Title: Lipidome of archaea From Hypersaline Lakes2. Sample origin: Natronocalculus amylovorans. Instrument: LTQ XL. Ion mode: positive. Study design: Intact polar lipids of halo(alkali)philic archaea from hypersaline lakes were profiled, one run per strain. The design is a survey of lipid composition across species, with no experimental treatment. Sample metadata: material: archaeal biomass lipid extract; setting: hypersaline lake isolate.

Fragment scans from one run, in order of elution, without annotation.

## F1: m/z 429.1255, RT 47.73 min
384.1070 999
411.8613 287
235.0027 253
384.9956 233
382.0268 212
411.0594 180
338.2114 168
427.0246 115
336.1834 101
366.1021 92
408.8673 91
356.0640 77
410.0619 69
412.9262 40
393.1115 33
339.1928 31
268.9523 31
337.2134 29
381.1417 25
367.0070 13
354.2472 12
234.1824 12

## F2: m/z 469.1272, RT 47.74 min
383.9513 999
430.7750 644
451.0147 504
250.9880 440
466.9388 342
385.1242 259
431.8939 255
448.8745 249
432.8507 229
248.9253 165
451.9977 162
452.9552 154
449.9314 147
272.8867 112
422.0294 105
412.7387 99
420.8085 83
423.0395 74
338.2350 74
283.2173 61
460.7016 56
414.9439 50

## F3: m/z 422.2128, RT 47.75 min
420.0203 999
405.0849 482
402.8860 472
403.8784 290
239.1804 220
376.0659 212
363.0697 192
384.7789 136
361.0537 134
376.8871 86
374.7691 84
360.1721 75
402.1768 65
234.9477 51
359.1696 51
385.7451 51
208.8620 48
414.8389 46
339.2052 42
274.8710 34
303.0128 33
336.8930 32

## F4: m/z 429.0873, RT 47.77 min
384.0566 999
234.9655 283
411.8473 251
385.0845 204
382.0596 182
410.9869 172
383.3806 160
338.1728 135
336.1989 96
426.9438 93
366.0396 85
408.9480 81
356.0670 64
409.9326 49
413.0020 38
339.2195 32
269.1476 27
337.2731 26
380.9582 21
355.2841 16
393.0644 15
287.0356 14

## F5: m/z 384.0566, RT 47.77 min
338.1257 999
339.1858 150
336.1956 113

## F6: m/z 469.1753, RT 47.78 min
383.9683 999
430.9284 497
450.9218 430
251.0184 407
467.1230 288
448.9619 227
385.1276 226
432.8069 190
431.8273 172
451.9991 164
450.0977 154
453.1033 134
249.0656 133
423.0014 77
338.1441 77
413.0066 63
273.0163 54
421.9805 53
414.9196 53
254.9213 50
283.1365 48
406.7543 46

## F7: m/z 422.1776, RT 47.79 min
419.9713 999
402.9525 542
404.9903 282
404.0882 277
239.0593 217
384.8873 213
376.1093 181
361.2583 177
374.9646 152
362.9158 108
294.1985 88
336.8072 75
402.1227 74
378.9925 71
234.9278 58
364.1840 53
401.2850 52
275.7264 47
377.0788 47
355.4093 45
167.0978 44
369.1454 42

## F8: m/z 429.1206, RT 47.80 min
384.0432 999
411.1777 265
235.0175 248
381.9503 208
411.9435 202
385.0334 200
338.2114 150
383.2733 125
336.1951 106
427.0322 100
408.9429 88
366.0919 85
410.0818 47
412.9068 41
356.1828 40
269.0644 31
339.2764 24
392.9658 21
337.2450 19
354.1886 16
311.2351 14
391.0655 14

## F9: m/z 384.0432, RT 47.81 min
338.2042 999
339.2784 156
336.1556 110
337.0333 37

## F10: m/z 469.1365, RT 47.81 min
383.9523 999
430.8893 577
450.9807 459
250.9010 424
466.9932 324
448.8989 305
431.7772 258
432.8106 239
384.9778 190
449.8734 168
452.0059 143
452.9337 133
249.0129 122
423.0065 71
422.0891 70
412.7951 69
421.3342 68
272.9940 65
283.0649 64
338.3748 59
458.7541 37
255.0356 33

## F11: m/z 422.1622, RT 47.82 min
420.0917 999
405.1049 559
403.0703 504
239.1977 247
384.9709 198
374.7087 181
376.0532 175
361.9629 151
360.9444 145
404.0031 104
377.0368 100
363.1423 88
401.9370 74
360.2257 72
353.0338 72
346.9668 71
386.9269 68
378.1616 65
126.9718 55
240.2864 54
242.9600 53
357.1547 53

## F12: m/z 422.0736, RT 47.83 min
376.2783 999
280.1634 654
347.6356 630
333.4612 132

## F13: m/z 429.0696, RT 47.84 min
384.0135 999
234.9635 240
411.9846 195
385.0717 183
411.1452 168
382.0606 153
338.1738 119
366.0451 81
336.2069 81
426.8968 79
408.9295 75
356.1413 51
412.8734 44
409.9276 37
381.2640 35
337.1152 30
339.2365 23
269.0095 19
392.9722 18
354.2201 15
391.0164 14
324.1869 13

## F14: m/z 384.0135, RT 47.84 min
338.1826 999
339.2517 144
336.1639 107
337.1464 28

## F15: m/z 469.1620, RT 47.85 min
383.9779 999
430.9554 575
450.9812 375
250.9656 360
467.1483 287
432.8623 240
448.9334 215
431.8820 190
385.0701 172
451.9475 168
249.1449 153
449.9400 149
422.0763 94
453.0655 93
338.4102 68
422.8705 65
412.9768 50
421.0174 49
283.1432 47
414.2006 46
411.0139 44
433.9956 44

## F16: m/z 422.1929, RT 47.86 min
420.0544 999
405.0602 438
403.9262 320
403.0414 271
86.1199 173
363.0692 158
239.0600 131
402.2694 128
376.9999 125
360.9518 119
376.2152 114
386.9268 91
352.9685 71
375.2088 57
374.4606 57
240.1301 48
209.1571 46
367.0381 46
284.8440 42
341.1244 39
378.2434 39
413.8511 38

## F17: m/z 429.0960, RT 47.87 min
384.0009 999
234.9186 209
411.9053 194
381.9516 179
411.0971 177
384.9950 167
338.2268 140
336.1697 91
366.0394 87
426.9315 77
408.8692 61
410.0487 55
356.1026 46
412.9422 33
392.9544 27
337.0517 24
339.1872 24
269.1259 23
394.9469 15
391.0172 12
354.1594 11
324.2965 10

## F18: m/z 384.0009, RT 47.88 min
338.1400 999
339.2081 161
336.1618 136
337.4444 65

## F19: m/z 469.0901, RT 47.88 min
384.0691 999
430.9672 861
450.9594 476
467.0683 320
448.9240 319
250.9971 317
384.9361 285
431.8544 274
432.8263 251
249.0712 215
452.1322 210
449.9760 189
453.0495 153
338.0893 136
422.1291 134
383.4519 120
412.8886 118
422.9776 106
272.9278 80
420.8561 71
407.0933 71
283.0026 69

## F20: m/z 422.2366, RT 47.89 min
420.1375 999
405.0213 594
403.8766 329
403.0287 297
86.0967 285
239.0032 164
376.9250 151
374.4596 148
402.4099 139
363.0274 107
352.9889 96
361.1983 80
387.0631 80
385.0643 79
275.9793 76
171.1594 75
362.0073 68
376.2708 66
339.3566 64
364.7885 63
375.1272 59
335.0812 59

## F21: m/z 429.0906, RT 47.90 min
383.9792 999
234.9749 219
411.8302 215
385.0581 154
382.0598 154
410.9887 135
338.2665 106
426.9026 87
336.1170 83
408.8727 81
366.1312 67
356.1057 51
410.0749 48
412.9754 35
337.1689 29
269.0381 26
392.9463 25
339.2396 23
381.1029 22
354.1192 20
287.1210 15
355.3881 15

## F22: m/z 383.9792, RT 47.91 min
338.1665 999
339.1338 126
336.1538 123

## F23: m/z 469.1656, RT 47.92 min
384.0877 999
430.8188 508
250.9392 402
451.1030 370
467.0234 325
431.9321 259
448.9172 245
432.9439 217
452.0364 172
450.1111 151
452.9929 141
385.1673 141
248.9746 134
422.1201 90
338.2240 87
423.0446 70
272.9526 53
283.1937 48
414.9641 42
424.3155 37
412.9493 36
434.0492 35

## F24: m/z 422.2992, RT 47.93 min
420.0211 999
403.0254 380
405.0036 309
404.0262 229
360.7765 197
363.0165 152
376.1760 138
387.0797 133
374.1910 94
353.0951 88
238.9617 84
402.2813 75
385.2071 74
336.2838 73
374.9121 71
377.0195 53
288.1970 42
392.3401 37
274.9391 36
406.9522 35
242.8630 34
378.9670 33

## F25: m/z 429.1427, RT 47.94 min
384.0838 999
411.9211 296
234.9164 258
385.0883 202
382.0288 176
410.9561 160
338.2109 131
336.3236 99
426.9216 97
383.1688 84
408.9863 80
365.9930 78
356.1021 59
412.9535 58
409.9945 48
339.2554 27
381.2372 26
269.0952 25
337.3902 24
392.9154 22
390.9998 15
287.1019 14

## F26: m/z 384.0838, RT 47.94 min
338.2161 999
339.2257 136
336.1338 131
337.1156 43

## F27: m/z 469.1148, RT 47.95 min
384.0214 999
430.8584 583
451.0488 466
250.9220 307
467.0081 295
431.8621 228
432.9276 197
385.0580 189
448.9101 182
449.9560 165
249.0062 157
452.1369 141
421.9781 122
453.0474 116
423.0576 111
338.2046 80
272.8488 80
412.6670 70
283.0941 57
407.0643 52
254.8861 41
409.0936 41

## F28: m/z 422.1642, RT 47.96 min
420.0898 999
405.0109 573
403.0761 557
239.0954 353
363.0376 275
404.1503 273
360.9403 221
402.3500 184
86.0497 159
374.0854 147
384.9547 104
275.9617 98
405.8444 80
376.2148 79
362.2639 70
234.8542 68
376.9653 64
392.1811 64
208.9599 62
127.0456 60
336.3433 60
356.8633 57

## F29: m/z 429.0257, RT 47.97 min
383.9318 999
234.9680 210
411.9209 202
382.1225 180
385.0797 177
411.0671 170
338.1707 139
336.2100 98
426.9920 79
366.0268 74
408.9379 67
409.9883 50
355.8961 48
413.0287 34
269.0697 27
337.2086 25
392.9602 20
381.2359 20
339.2063 19
367.0782 13
391.0041 12
311.2422 10

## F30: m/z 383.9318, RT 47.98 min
338.1989 999
339.2567 126
336.2413 125
337.3456 65

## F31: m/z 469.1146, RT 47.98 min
383.9781 999
430.8297 460
451.0018 447
250.9765 339
466.9745 282
448.8682 237
385.1741 227
431.9637 207
432.8852 184
450.0313 172
248.9835 131
452.9601 127
452.0338 93
422.7566 87
338.2748 82
422.0174 79
412.8206 59
420.9198 52
272.8915 45
415.0389 42
283.1334 38
339.2462 35

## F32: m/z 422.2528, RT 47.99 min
420.0589 999
405.0199 465
402.9695 377
239.0362 171
374.8940 150
363.1456 143
403.8741 143
361.7725 123
377.0536 120
385.0565 117
361.0161 113
380.1845 110
336.2802 88
364.3045 84
209.0018 78
375.9409 72
336.9643 67
302.8487 61
302.1928 57
338.2934 56
217.1750 56
354.7095 55

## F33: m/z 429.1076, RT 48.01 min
384.0087 999
234.9621 212
385.0234 210
411.9202 201
411.1462 185
382.0760 176
338.2280 123
336.0878 94
426.9363 86
408.8810 76
366.0128 76
355.9836 55
409.9169 38
339.1714 32
337.1835 30
393.0369 26
412.9664 24
269.0316 24
354.2199 14
367.0815 13
380.9147 13
394.0113 13

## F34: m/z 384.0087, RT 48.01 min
338.2721 999
339.2044 138
336.0905 127
337.1265 40

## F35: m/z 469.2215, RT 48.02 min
384.0232 999
430.7631 453
451.0542 369
250.9922 354
467.0728 229
450.1350 214
385.0421 213
431.8820 189
448.9211 179
432.8711 178
249.0459 158
452.0565 158
452.9626 119
422.0514 99
423.1800 86
338.1250 73
282.9526 63
412.7433 59
272.7966 55
254.7892 52
420.8771 36
415.0293 35

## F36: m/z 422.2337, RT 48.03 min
420.1432 999
405.0657 569
403.1233 364
239.1067 250
403.9548 202
402.3654 189
384.8659 181
375.1867 167
374.1474 147
337.9417 139
363.1736 121
336.6776 108
149.0486 105
376.9922 100
364.0914 92
209.1035 71
235.0532 63
313.0146 60
362.2682 59
385.8455 59
387.0102 59
274.8260 58

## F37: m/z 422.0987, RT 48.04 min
284.0363 999
376.2675 885
362.0141 740
314.6705 232

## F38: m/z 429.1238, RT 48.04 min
383.9418 999
411.9005 274
234.8765 251
385.0486 225
382.1364 172
411.0003 149
338.1154 126
426.9558 95
336.2355 95
365.9935 86
408.8932 80
409.8831 51
356.0194 47
412.9602 36
381.2972 35
268.9942 32
339.2109 30
337.1838 26
286.9531 17
368.9316 15
324.0928 15
311.2025 14

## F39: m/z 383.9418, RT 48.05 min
338.2465 999
336.1456 122
339.2588 121
337.2359 59

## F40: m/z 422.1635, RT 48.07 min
420.0967 999
405.0511 448
403.0995 342
375.8476 217
238.8707 161
403.9745 145
377.0405 131
374.8277 126
363.0967 114
373.9614 106
387.1113 87
361.1037 75
284.8935 71
235.0508 68
240.0107 63
402.1651 59
385.0912 58
394.8706 56
360.2940 53
247.0140 53
299.2647 46
313.0469 45

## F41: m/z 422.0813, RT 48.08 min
405.0976 999
404.2609 589
406.3050 297
376.3059 265
361.9720 173

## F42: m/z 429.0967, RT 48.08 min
384.0521 999
411.8635 274
234.9598 266
385.0664 193
382.0905 165
338.1905 163
410.9796 151
336.2501 104
426.9297 97
366.0265 79
408.9515 77
381.3954 67
383.0151 67
356.0619 65
410.0684 51
412.8976 47
268.9768 33
339.2235 28
337.0826 22
286.9422 16
367.0867 16
391.0072 15

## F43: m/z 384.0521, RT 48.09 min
338.1700 999
339.1539 127
336.1524 120

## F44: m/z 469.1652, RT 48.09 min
384.0271 999
430.9031 547
250.9962 424
450.9417 393
467.0593 267
385.1291 239
448.9868 227
450.1112 203
431.9392 203
432.8044 197
249.0749 173
451.9934 142
421.9623 131
453.0002 105
422.8923 100
272.9587 76
283.0616 67
412.9570 55
433.8307 54
338.3412 48
408.0060 43
434.9797 42

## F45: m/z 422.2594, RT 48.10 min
420.0700 999
402.9608 283
405.1122 253
377.0771 158
403.9293 110
239.1040 107
362.9389 102
360.8217 93
374.8609 89
376.1256 64
235.0004 62
385.0360 54
338.3139 52
386.8734 44
167.0414 44
406.0284 42
123.1609 36
126.9589 36
341.1965 35
149.0522 34
128.1255 34
353.0109 34

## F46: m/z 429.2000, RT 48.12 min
384.0471 999
411.8616 277
235.0253 255
381.9821 216
385.0653 189
338.1461 135
410.9186 132
336.2090 105
383.1732 99
426.9746 92
366.0345 85
356.0276 80
412.9654 62
408.9917 56
409.9419 40
339.3470 30
269.1649 28
286.9837 19
354.1729 18
367.0874 15
337.1629 14
234.2440 13

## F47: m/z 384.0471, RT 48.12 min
338.1736 999
339.2118 170
336.1566 126
337.1493 49

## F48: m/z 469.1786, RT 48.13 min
383.9706 999
430.9403 521
251.0193 405
451.0454 397
467.0423 310
431.9527 236
385.1571 215
432.8655 208
452.1736 199
249.0691 192
448.9567 154
338.1422 127
453.1291 114
450.0675 114
422.0278 106
422.8536 78
256.8887 50
272.9331 50
409.0009 48
407.3508 47
412.8458 47
283.0988 43

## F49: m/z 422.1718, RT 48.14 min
420.1400 999
404.9621 555
403.0096 338
239.0164 334
403.9190 269
376.0045 259
377.0658 220
374.8237 152
363.0785 146
361.0453 110
402.2511 87
386.9590 84
406.0886 78
235.1207 71
126.9640 70
378.8531 65
360.1720 59
303.1083 46
240.0991 44
149.0488 40
343.8038 38
206.2028 37

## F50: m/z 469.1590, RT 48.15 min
383.9874 999
430.9236 488
250.9620 300
431.9005 263
450.9909 262
467.1444 262
385.0759 226
449.1112 200
450.1994 182
249.0421 180
432.8376 140
452.0689 137
422.0108 100
453.1074 95
338.2437 79
272.8696 75
422.9129 70
448.4511 52
412.8432 52
420.8548 51
283.0278 44
256.9973 41

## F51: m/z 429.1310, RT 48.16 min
383.8890 999
411.7647 266
234.9691 220
382.0680 202
385.1194 176
338.1539 120
411.0037 109
336.1717 98
426.9926 89
408.9347 70
366.0151 66
410.1995 54
413.0299 52
356.0662 44
337.3039 40
269.1031 36
339.1301 29
380.9475 25
392.9770 22
391.8957 13
355.4313 13
354.2278 12

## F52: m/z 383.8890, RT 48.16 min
338.2104 999
336.0998 148
339.1731 127
337.3301 64

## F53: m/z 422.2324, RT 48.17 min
420.0880 999
405.0333 465
239.1757 392
404.2081 282
403.0563 244
376.0844 233
86.0831 183
374.9644 124
402.3251 120
386.7685 114
385.2899 109
360.9682 94
362.8725 78
374.3287 74
406.1598 73
414.4667 72
275.8044 65
148.9435 65
377.0522 58
346.9944 55
359.1119 53
234.1022 44

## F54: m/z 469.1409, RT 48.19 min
384.0388 999
430.7880 476
451.0643 377
251.0051 320
466.9903 249
448.8959 214
432.9844 199
385.0733 183
451.9879 167
249.0197 160
431.9164 149
453.0372 144
422.0322 132
449.9665 116
338.2242 74
283.0640 64
422.8650 56
413.0199 50
434.1715 43
272.9658 42
409.0349 37
420.7093 35

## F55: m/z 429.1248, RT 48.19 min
383.9356 999
411.7445 292
235.0234 227
385.1339 205
382.1322 178
410.9439 116
338.2137 110
336.1974 100
366.1273 81
427.0445 78
408.9513 69
356.0829 61
412.9555 54
410.1601 51
339.2456 27
381.2058 25
268.9830 25
393.0487 21
337.1512 20
354.0763 16
367.1699 14
234.0497 13

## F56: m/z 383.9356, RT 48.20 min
338.1911 999
339.1820 160
336.2132 134
337.2947 56

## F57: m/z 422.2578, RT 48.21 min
419.9770 999
403.0031 448
405.0310 438
238.9812 304
404.2226 269
376.0183 231
363.0883 206
377.0781 182
374.8130 164
386.9967 130
384.8905 108
360.9051 99
352.8650 82
374.1068 68
414.2079 64
401.9405 53
209.1690 50
406.0457 48
127.1063 42
343.3604 40
227.0829 38
361.9362 37

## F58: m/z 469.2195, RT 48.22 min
383.9966 999
430.8175 394
450.9925 367
251.0125 302
467.0356 282
431.8778 196
385.2088 187
432.9890 175
248.9958 173
452.0169 126
448.9386 118
449.9848 110
452.9827 96
422.2891 96
423.1148 72
283.1337 56
338.1966 49
412.8136 48
256.8441 47
250.0465 43
272.9404 42
281.0461 36

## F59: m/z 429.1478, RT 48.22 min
384.1092 999
234.8386 254
411.9426 219
382.0074 203
385.1612 188
411.1253 180
338.1873 135
336.1884 113
383.1175 106
426.9801 84
408.9340 82
366.1681 78
356.0800 71
409.9223 52
413.0060 45
381.3213 35
339.2236 32
337.0976 26
269.1344 26
392.9828 18
311.3192 13
354.1087 13

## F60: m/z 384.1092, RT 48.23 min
338.1930 999
339.2821 172
336.1533 123
337.2641 48

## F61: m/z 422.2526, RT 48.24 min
420.1055 999
239.0519 351
404.9997 328
403.1743 278
360.9253 174
385.0314 172
404.0813 169
363.0670 156
376.0052 148
360.1542 97
387.0653 91
376.9789 86
206.9875 59
127.1237 47
362.0602 46
349.1773 46
399.4092 40
392.0061 40
386.2387 37
301.9167 36
295.0594 35
107.1395 33

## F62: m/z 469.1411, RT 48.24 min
384.0051 999
430.8601 532
451.0477 478
250.9686 308
466.9620 267
384.9876 215
448.8645 185
431.8225 178
432.9025 177
249.0880 141
449.8597 132
452.0656 131
452.9508 125
421.9847 100
338.2842 100
422.8692 96
283.1377 62
420.6751 53
272.9367 43
434.0750 41
254.9509 40
256.9478 39

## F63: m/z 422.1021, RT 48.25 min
376.2082 999
386.0482 276
360.3401 173
